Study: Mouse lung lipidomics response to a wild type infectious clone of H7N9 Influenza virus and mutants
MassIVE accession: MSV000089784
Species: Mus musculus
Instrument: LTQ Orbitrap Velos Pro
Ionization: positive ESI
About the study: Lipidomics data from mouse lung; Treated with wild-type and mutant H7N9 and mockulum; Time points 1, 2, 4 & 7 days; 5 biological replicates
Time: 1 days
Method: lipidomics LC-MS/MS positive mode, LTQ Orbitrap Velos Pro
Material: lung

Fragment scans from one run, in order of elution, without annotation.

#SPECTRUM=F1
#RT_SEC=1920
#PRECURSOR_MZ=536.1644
(147.065, 49)
(149.045, 481)
(167.055, 87)
(221.084, 130)
(223.063, 93)
(239.094, 58)
(281.051, 791)
(299.061, 1000)
(326.965, 50)
(341.017, 114)
(344.976, 170)
(359.028, 142)
(415.036, 576)
(503.107, 74)
END

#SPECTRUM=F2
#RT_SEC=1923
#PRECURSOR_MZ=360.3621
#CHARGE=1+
(119.065, 425)
(121.113, 82)
(183.121, 69)
(185.136, 69)
(237.239, 63)
(240.214, 605)
(242.258, 116)
(257.135, 118)
(261.122, 74)
(268.319, 287)
(269.236, 65)
(279.109, 78)
(297.212, 407)
(300.156, 61)
(301.152, 64)
(315.243, 1000)
(316.175, 98)
(318.136, 62)
(324.262, 93)
(325.273, 85)
(342.211, 411)
(343.280, 416)
END

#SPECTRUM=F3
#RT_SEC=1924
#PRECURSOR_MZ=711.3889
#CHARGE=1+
(195.109, 82)
(307.168, 81)
(349.286, 193)
(397.343, 110)
(419.480, 82)
(455.361, 149)
(497.353, 101)
(581.722, 144)
(593.676, 146)
(613.592, 283)
(623.515, 133)
(627.207, 77)
(635.440, 128)
(648.608, 112)
(651.354, 127)
(653.443, 1000)
(654.581, 112)
(655.489, 94)
(666.657, 224)
(675.514, 130)
(676.558, 167)
(693.376, 800)
END

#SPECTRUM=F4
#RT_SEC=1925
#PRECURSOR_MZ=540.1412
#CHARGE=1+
(215.126, 40)
(283.069, 106)
(284.081, 36)
(285.091, 39)
(311.285, 36)
(340.409, 61)
(436.911, 40)
(459.402, 127)
(464.123, 57)
(477.401, 562)
(479.517, 40)
(480.407, 34)
(481.553, 35)
(482.402, 59)
(494.515, 111)
(495.308, 641)
(504.240, 54)
(507.052, 195)
(521.506, 70)
(522.532, 395)
(523.237, 1000)
(524.091, 38)
END

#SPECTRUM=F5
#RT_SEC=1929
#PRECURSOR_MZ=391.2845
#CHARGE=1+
(113.087, 372)
(148.967, 1000)
(166.986, 197)
(247.084, 66)
(260.986, 242)
(275.088, 51)
(278.171, 32)
(279.134, 916)
(373.303, 60)
END

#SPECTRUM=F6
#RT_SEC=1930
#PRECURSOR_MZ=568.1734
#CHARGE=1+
(240.288, 31)
(280.937, 39)
(397.373, 39)
(408.322, 63)
(421.439, 52)
(425.453, 34)
(453.796, 30)
(463.414, 83)
(477.524, 77)
(479.434, 32)
(481.331, 67)
(483.088, 45)
(487.425, 79)
(505.412, 335)
(508.524, 63)
(510.567, 50)
(523.312, 1000)
(524.458, 63)
(533.480, 34)
(536.508, 40)
(550.219, 451)
(551.361, 139)
END

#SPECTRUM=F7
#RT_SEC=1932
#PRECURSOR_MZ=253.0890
(95.134, 31)
(109.142, 84)
(123.046, 42)
(141.120, 48)
(151.163, 56)
(153.070, 72)
(155.192, 36)
(165.134, 76)
(168.983, 95)
(170.946, 35)
(175.185, 34)
(177.129, 57)
(193.111, 194)
(195.155, 674)
(197.177, 110)
(211.010, 904)
(211.979, 69)
(225.260, 96)
(235.172, 1000)
(235.994, 57)
END

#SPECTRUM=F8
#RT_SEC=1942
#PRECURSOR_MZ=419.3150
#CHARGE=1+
(123.122, 34)
(127.136, 689)
(149.032, 142)
(265.276, 117)
(275.055, 1000)
(276.027, 35)
(293.109, 461)
(313.250, 42)
(331.154, 58)
(356.335, 64)
(359.178, 52)
(361.048, 71)
(363.273, 59)
(373.313, 33)
(374.251, 56)
(383.686, 38)
(401.310, 384)
END

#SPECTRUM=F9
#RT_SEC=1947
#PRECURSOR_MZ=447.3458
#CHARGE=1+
(141.081, 735)
(149.031, 70)
(289.093, 1000)
(307.208, 228)
(384.302, 61)
(387.233, 49)
(389.164, 39)
(401.487, 32)
(411.228, 34)
(429.363, 246)
(430.203, 62)
(431.122, 775)
END

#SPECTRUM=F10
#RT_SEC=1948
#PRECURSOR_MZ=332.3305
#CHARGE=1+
(113.081, 105)
(119.119, 592)
(150.992, 38)
(169.166, 79)
(195.201, 52)
(204.073, 46)
(212.258, 661)
(213.230, 32)
(227.235, 36)
(240.291, 207)
(253.981, 87)
(255.100, 125)
(258.275, 83)
(269.097, 251)
(272.153, 52)
(287.107, 1000)
(288.237, 86)
(290.321, 332)
(297.268, 61)
(314.376, 283)
(315.269, 386)
END

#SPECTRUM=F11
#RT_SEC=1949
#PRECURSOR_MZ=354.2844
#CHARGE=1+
(103.077, 1000)
(175.082, 767)
(267.006, 51)
(309.154, 51)
(337.286, 328)
END

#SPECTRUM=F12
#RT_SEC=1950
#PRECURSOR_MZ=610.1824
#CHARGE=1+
(147.065, 52)
(149.045, 463)
(167.055, 97)
(221.084, 578)
(225.042, 64)
(239.095, 250)
(266.999, 173)
(281.051, 358)
(285.009, 1000)
(299.061, 382)
(326.965, 39)
(344.976, 162)
(355.069, 963)
(400.984, 270)
(415.036, 91)
(418.994, 144)
END
